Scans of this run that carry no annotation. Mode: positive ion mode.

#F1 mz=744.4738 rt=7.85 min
strong (>30%): 744.474
medium (5-30%): 715.463 429.283 186.127 175.131
weak (<5%): 741.444 716.458 715.956 708.422 684.128 675.400 575.004 536.570 472.793 465.906 409.730 389.244 348.284 293.231 264.139 239.107 229.133 137.108 131.067 117.088 108.086 86.097 79.066

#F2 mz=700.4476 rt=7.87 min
strong (>30%): 700.447
weak (<5%): 694.038 681.408 680.120 671.950 671.443 670.336 664.935 634.902 623.361 613.442 545.362 507.274 448.766 442.835 433.187 418.131 373.226 363.205 331.218 327.225 239.143 207.137 187.090 175.131 117.090 108.087 87.042

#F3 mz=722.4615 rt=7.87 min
strong (>30%): 722.458
weak (<5%): 720.946 694.454 693.969 693.465 686.942 548.419 427.455 427.204 413.316 407.236 389.244 378.173 373.232 327.225 325.695 312.710 309.221 281.165 262.186 255.162 247.234 215.138 117.094 115.074 108.086 103.037 99.080

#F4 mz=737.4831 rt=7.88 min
strong (>30%): 737.482
medium (5-30%): 733.953 157.120 116.069
weak (<5%): 734.463 734.314 733.451 730.731 713.843 703.423 700.468 700.423 692.860 667.914 562.804 562.356 481.281 462.835 424.824 349.250 337.174 327.232 263.143 191.037 186.126 117.094 86.097 80.955

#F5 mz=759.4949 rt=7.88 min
strong (>30%): 759.497
medium (5-30%): 757.973 757.444 756.488 755.985 754.780 722.966 675.410 624.441 532.264 445.932 443.228 431.182 297.255 262.112 261.115 187.114 186.123 175.133 174.093 161.137 157.095 144.080 126.017 117.090 115.072 107.088 47.017

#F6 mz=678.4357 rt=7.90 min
strong (>30%): 678.435
weak (<5%): 676.672 676.480 671.814 649.940 649.433 641.416 638.383 633.480 609.364 579.323 551.351 544.381 521.294 497.650 371.236 351.252 347.171 324.261 250.145 157.106 117.091 108.085 101.059 97.076 89.060 87.045 79.063

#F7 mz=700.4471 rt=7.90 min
strong (>30%): 700.446
medium (5-30%): 373.230
weak (<5%): 696.964 679.731 679.415 671.953 671.438 664.433 653.419 619.398 517.336 421.340 415.473 341.903 331.204 327.230 313.198 311.176 297.156 177.114 175.104 153.044 148.068 147.074 137.103 117.091 108.085 99.083

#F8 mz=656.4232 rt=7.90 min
strong (>30%): 656.422
weak (<5%): 651.409 628.931 628.433 627.922 627.739 627.415 621.416 597.050 593.351 557.267 419.233 373.231 371.244 361.187 358.125 345.866 343.186 313.201 303.145 290.101 255.155 133.108 117.095 115.076 101.099 99.083 87.041

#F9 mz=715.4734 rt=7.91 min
strong (>30%): 715.467
medium (5-30%): 713.436
weak (<5%): 712.500 708.584 686.913 678.942 678.423 645.965 585.318 534.771 521.137 435.212 423.931 373.229 359.175 351.248 350.711 328.233 313.210 306.280 255.060 204.022 175.135 133.084 117.092 108.086 103.064 99.081

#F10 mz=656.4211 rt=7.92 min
strong (>30%): 656.422
weak (<5%): 644.374 628.417 628.177 627.915 627.416 605.407 593.359 537.763 497.810 477.264 419.225 362.182 361.182 332.216 313.194 303.147 259.175 233.174 232.161 172.092 159.139 157.119 117.092 108.085 100.080 99.078 87.042

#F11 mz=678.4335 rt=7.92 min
strong (>30%): 678.436
medium (5-30%): 649.929 351.249
weak (<5%): 649.435 634.426 600.522 589.480 507.293 461.283 405.206 387.229 349.249 331.206 327.228 287.149 255.161 234.067 193.026 186.125 166.926 158.964 140.002 135.113 133.090 117.093 108.082 103.040 79.052

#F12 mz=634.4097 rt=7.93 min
strong (>30%): 634.408
medium (5-30%): 605.908 157.121
weak (<5%): 606.407 605.411 598.921 598.400 583.403 491.271 447.305 428.692 373.236 351.252 349.207 343.806 335.258 331.215 317.164 301.142 200.046 175.139 157.139 151.115 131.065 117.092 108.085 107.968 87.043

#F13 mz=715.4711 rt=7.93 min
strong (>30%): 715.467
medium (5-30%): 713.954 712.435 711.933 685.939 679.935 678.929 678.876 678.440 676.645 649.433 562.332 373.230 348.900 327.235 319.226 319.133 308.301 306.163 290.037 256.179 247.087 237.161 177.088 175.138 153.051 148.926 121.061

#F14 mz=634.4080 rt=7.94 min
strong (>30%): 634.407
medium (5-30%): 605.900
weak (<5%): 606.402 605.404 598.919 598.385 567.307 448.293 447.298 426.690 410.858 400.011 375.197 373.230 317.153 308.003 301.136 286.160 252.147 203.151 159.141 157.123 155.072 118.098 117.094 99.092 89.061 87.042

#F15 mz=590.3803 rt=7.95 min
strong (>30%): 590.379 554.872 554.372
medium (5-30%): 586.689 556.924 555.889 555.373 548.973 533.673 447.242 446.276 411.354 389.253 333.247 326.894 303.194 294.117 291.254 284.216 264.127 207.106 189.113 175.130 173.100 162.132 144.077 117.096 113.080

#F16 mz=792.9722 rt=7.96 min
strong (>30%): 792.970
medium (5-30%): 791.044 790.613 789.961 789.007 783.476 782.481 782.073 781.975 690.962 670.341 662.454 661.436 602.043 580.997 520.270 505.344 496.213 464.328 449.328 438.180 380.130 210.044 187.855 175.129 157.102 117.106 115.076

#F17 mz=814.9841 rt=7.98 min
strong (>30%): 814.983
medium (5-30%): 812.965 812.480 812.016 804.992 804.507 804.016 366.121
weak (<5%): 812.576 812.040 811.974 811.536 811.027 810.542 805.487 803.994 612.411 598.281 540.248 482.202 440.157 433.255 424.164 371.239 329.238 298.151 117.089 90.980

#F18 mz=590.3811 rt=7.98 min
strong (>30%): 590.380 554.870 554.371
medium (5-30%): 587.706 533.356 533.017 519.803 482.774 457.491 445.755 425.230 411.361 361.092 352.829 323.281 321.878 315.236 309.149 251.091 243.206 233.223 231.118 177.159 165.094 159.121 133.090 121.098 104.051

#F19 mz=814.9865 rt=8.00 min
strong (>30%): 814.988
medium (5-30%): 813.474 812.532 812.477 812.010 811.537 811.029 805.493 804.986 804.514 803.992 788.496 728.454 424.161 388.691 366.121 360.865 313.201 137.108 117.090
weak (<5%): 810.551 766.683 650.423 540.239 533.770 355.268 308.115 215.147

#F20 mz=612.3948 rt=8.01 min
strong (>30%): 612.395
medium (5-30%): 583.397 560.373 331.174 286.321 175.135 108.086
weak (<5%): 610.359 593.378 592.380 587.349 573.301 552.682 458.789 357.009 330.885 327.232 313.055 254.140 245.188 177.056 165.084 134.998 133.091 132.094 125.097 108.105 98.099

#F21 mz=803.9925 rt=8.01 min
strong (>30%): 803.985 801.473 632.932 632.445 574.891 540.246 482.206 424.157 366.120 308.074 99.082
medium (5-30%): 800.477 690.984 690.475 662.462 661.963 661.457 660.925 603.387 598.289 562.820 533.796 406.154 389.254 210.046 175.130 117.090 91.056

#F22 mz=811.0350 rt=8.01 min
strong (>30%): 811.032
medium (5-30%): 808.995 808.894 807.983 807.009 804.998 804.493 803.997 785.476 732.204 728.443 694.436 612.423 482.193 424.163 294.919 233.171 210.043 204.019 130.066 117.089 108.088 99.081
weak (<5%): 397.133 389.191 231.901 165.023 133.086

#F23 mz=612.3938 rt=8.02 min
strong (>30%): 612.394
medium (5-30%): 584.393 343.218
weak (<5%): 610.060 603.410 595.423 592.047 583.388 583.262 565.666 460.136 443.450 389.215 376.210 351.253 338.702 337.104 335.322 333.239 331.207 330.957 327.229 161.136 135.007 125.059 120.987 105.071 95.062

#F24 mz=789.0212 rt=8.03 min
strong (>30%): 789.021
medium (5-30%): 785.999 785.958 567.336 505.344
weak (<5%): 787.490 787.473 786.958 728.986 722.470 699.975 691.454 392.197 372.203 331.211 313.195 291.218 264.189 177.114 175.130 157.100 155.105 148.017 117.091 115.076 108.084 103.038 99.079

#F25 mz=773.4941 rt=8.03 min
strong (>30%): 773.496
medium (5-30%): 771.491 770.462 744.476 722.474 482.202 447.295 436.208 421.206 389.253 313.203 215.152 202.098 154.047 133.090 117.093 87.049
weak (<5%): 660.777 656.390 644.430 633.420 568.305 559.113 475.750 394.855 391.343 155.097 108.084

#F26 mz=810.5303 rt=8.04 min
strong (>30%): 810.532
medium (5-30%): 808.478 807.984 804.494 803.994 544.831 540.247 482.192 371.251
weak (<5%): 808.974 806.503 804.988 797.841 790.456 740.452 687.455 612.377 606.730 606.397 550.959 364.193 355.193 312.183 216.125 209.142 189.091 173.084 110.861

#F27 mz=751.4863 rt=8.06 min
strong (>30%): 751.484
weak (<5%): 749.717 738.412 725.464 723.484 722.489 708.439 697.428 689.545 663.798 493.269 461.969 447.288 438.197 377.177 369.276 325.214 319.139 291.221 255.188 216.088 186.135 133.087 131.075 117.096 116.079 102.098 87.045

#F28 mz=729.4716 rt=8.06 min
strong (>30%): 729.470
medium (5-30%): 700.464
weak (<5%): 701.983 700.980 700.751 692.895 681.416 674.092 669.757 562.137 533.138 439.138 429.282 391.203 390.256 389.257 325.222 315.202 291.219 291.174 255.153 233.176 231.155 186.122 175.137 117.090 115.076 79.063

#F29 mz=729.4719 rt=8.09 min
strong (>30%): 729.470
weak (<5%): 727.960 727.469 701.483 700.967 700.478 681.387 677.953 653.413 595.372 590.367 489.268 476.784 447.294 389.258 364.687 363.205 325.216 306.291 275.111 211.111 186.135 173.093 157.112 144.076 133.086 131.071 117.091

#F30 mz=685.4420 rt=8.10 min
strong (>30%): 685.441
weak (<5%): 683.425 656.942 656.442 651.404 620.389 593.356 583.357 535.307 419.219 393.213 389.253 383.996 371.247 367.289 362.186 361.181 325.209 302.204 267.134 201.102 197.113 183.114 157.123 147.063 117.089 115.074 108.085

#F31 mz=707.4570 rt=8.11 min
strong (>30%): 707.455
weak (<5%): 705.497 704.449 704.413 700.578 695.416 678.940 678.450 672.726 665.640 621.424 526.346 503.383 487.322 389.250 377.215 347.163 327.226 327.192 325.209 291.225 289.126 117.910 117.091 108.087 103.040 99.082 89.059

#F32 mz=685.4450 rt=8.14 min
strong (>30%): 685.445
weak (<5%): 683.431 657.443 656.955 656.440 625.732 612.165 594.354 583.397 575.340 546.365 483.086 477.276 434.287 419.226 408.257 393.203 393.168 375.225 361.182 337.259 303.146 256.059 244.169 108.084 107.080 97.069 89.062

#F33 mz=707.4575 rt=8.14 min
strong (>30%): 707.458
medium (5-30%): 678.452
weak (<5%): 704.784 704.464 704.118 671.445 662.759 615.771 596.386 505.349 493.300 389.245 371.241 347.175 337.269 325.230 320.963 315.209 300.877 284.167 215.148 179.121 175.138 131.070 121.064 118.090 117.092 103.038

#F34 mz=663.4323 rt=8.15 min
strong (>30%): 663.430
medium (5-30%): 634.425
weak (<5%): 635.431 634.934 626.089 473.275 434.253 433.236 405.250 399.043 375.200 349.265 347.218 339.278 337.270 255.157 250.167 175.134 159.167 137.111 120.134 117.090 115.077 108.086 103.038 99.080 97.065 94.039

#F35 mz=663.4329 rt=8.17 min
strong (>30%): 663.431
weak (<5%): 661.930 661.472 657.463 635.436 634.939 634.429 626.443 619.022 528.856 527.329 433.245 405.252 375.198 351.257 350.305 337.272 317.161 211.140 195.118 189.130 179.094 175.136 133.087 118.101 115.077 87.045 79.063

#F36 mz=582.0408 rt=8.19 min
strong (>30%): 582.037 579.347 562.375 546.870 513.816 447.292 397.161 371.237 345.199 327.179 313.208 312.875 301.139 225.059 117.089 101.081 91.058
medium (5-30%): 564.329 527.358 449.145 432.951 349.257 330.885 188.111 164.921 158.963 144.077 87.049

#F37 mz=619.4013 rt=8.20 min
strong (>30%): 619.405 583.393 540.008 477.993 475.993 393.970
medium (5-30%): 596.711 584.398 558.013 541.016 478.997 455.984 416.955 415.977 410.729 354.946 351.970 337.236 331.962 311.960 309.954 305.247 302.148 301.142 292.925 290.922 287.953 269.937

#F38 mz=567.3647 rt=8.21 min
strong (>30%): 567.364
medium (5-30%): 565.340 565.014 564.962 564.022 546.786 545.373 527.824 505.340 489.291 487.312 469.772 412.234 411.165 400.771 363.165 347.777 331.272 313.202 295.155 294.943 256.122 212.096 175.134 166.091 145.089 137.106 100.078

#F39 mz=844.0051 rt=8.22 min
strong (>30%): 844.007
medium (5-30%): 841.929 841.545 841.051 840.611 840.553 840.047 839.556 834.538 834.019 833.509 833.016 830.719 813.511 759.016 758.513 758.015 757.522 690.485 620.875 482.204 425.165 424.170 366.120
weak (<5%): 842.497 803.010 411.044 186.126

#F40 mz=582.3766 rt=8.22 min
strong (>30%): 582.378
medium (5-30%): 580.669 580.331 579.349 570.338 564.485 542.345 522.686 447.291 429.281 426.260 372.192 305.146 304.102 301.142 255.152 232.134 212.044 210.049 209.890 138.090 117.090 99.081 51.045

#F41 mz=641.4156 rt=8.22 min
strong (>30%): 641.417
medium (5-30%): 331.185 175.133
weak (<5%): 639.429 633.430 621.380 613.421 612.928 612.410 603.398 586.401 582.050 538.031 521.287 438.833 435.263 433.249 363.196 361.292 360.851 308.841 252.877 251.060 237.177 203.116 188.095 180.111 103.039

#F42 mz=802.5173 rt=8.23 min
strong (>30%): 802.514
medium (5-30%): 799.475 661.472 447.286 424.165 186.128 175.137
weak (<5%): 773.746 770.459 688.081 681.864 625.386 621.416 575.372 484.212 393.202 389.245 385.209 371.235 325.207 319.141 273.192 157.098 145.108 121.077 117.090 108.087 87.047

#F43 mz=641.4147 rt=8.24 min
strong (>30%): 641.415
medium (5-30%): 612.916 612.415
weak (<5%): 638.726 633.891 613.420 603.395 566.465 511.295 447.264 425.780 359.224 345.201 341.213 337.267 325.223 303.152 287.032 275.019 273.161 161.083 157.124 153.064 144.073 136.035 118.968 117.092 111.077

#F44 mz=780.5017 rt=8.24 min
strong (>30%): 780.502
weak (<5%): 752.497 752.005 751.499 745.980 725.412 711.185 691.051 669.395 656.390 641.959 610.364 597.001 581.379 558.662 551.302 505.337 503.332 497.217 468.790 447.293 410.158 175.132 158.072 157.106 144.077 117.091 108.085

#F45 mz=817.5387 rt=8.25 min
strong (>30%): 817.537
medium (5-30%): 815.989 815.489 814.994
weak (<5%): 814.551 814.494 813.497 812.026 811.675 811.502 811.011 781.010 745.535 741.447 736.897 657.735 540.820 438.181 416.203 313.198 224.055 218.957 175.131 157.107 133.088 117.091 99.077 87.047

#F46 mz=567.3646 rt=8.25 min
strong (>30%): 567.361
medium (5-30%): 565.756 554.507 543.009 525.867 520.334 499.266 495.290 411.931 392.914 390.274 382.708 357.208 331.211 327.227 294.070 293.164 284.102 255.161 232.137 230.936 226.955 203.120 202.127 163.144 158.963 131.069 89.063

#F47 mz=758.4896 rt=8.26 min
strong (>30%): 758.489
medium (5-30%): 108.086
weak (<5%): 756.770 754.387 739.339 729.481 722.474 682.405 622.025 542.277 521.291 505.334 487.319 353.199 331.212 233.176 206.966 205.028 179.101 175.133 171.144 159.136 158.957 158.062 137.108 117.091 115.077 88.048

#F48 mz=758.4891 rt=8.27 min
strong (>30%): 758.491
weak (<5%): 740.460 730.995 730.001 729.481 621.425 505.345 500.257 458.828 449.235 447.291 389.313 389.249 333.161 282.286 186.129 175.135 157.122 157.103 139.119 133.087 131.088 117.092 115.073 108.086 103.039 101.096 99.085

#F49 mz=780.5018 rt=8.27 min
strong (>30%): 780.504
weak (<5%): 756.453 751.992 747.964 726.432 534.321 505.333 447.292 438.179 435.232 429.282 389.251 382.230 377.179 373.228 372.261 371.244 365.263 327.211 313.197 215.163 180.087 175.132 157.107 121.087 117.092 115.075 81.069

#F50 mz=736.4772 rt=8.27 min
strong (>30%): 736.477
weak (<5%): 732.802 708.493 707.988 640.877 637.373 563.385 524.854 521.296 505.349 467.801 448.307 263.101 255.162 215.141 182.069 177.151 159.139 157.122 137.108 131.072 117.090 115.074 108.085 103.038 102.063 99.079 79.067

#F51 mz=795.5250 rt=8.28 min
strong (>30%): 795.525
weak (<5%): 793.823 793.484 792.986 792.745 791.334 760.018 759.912 758.959 758.499 713.429 710.162 679.436 659.293 585.015 389.254 251.201 210.043 200.060 177.120 175.132 157.103 151.068 147.114 133.092 117.091 116.078 108.088

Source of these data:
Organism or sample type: Mus musculus
MS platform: maXis
Material: feces
Time: day after treatment: d16
Treatment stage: Post-treatment
Method: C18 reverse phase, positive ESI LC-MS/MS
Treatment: drinking water only (control)
MassIVE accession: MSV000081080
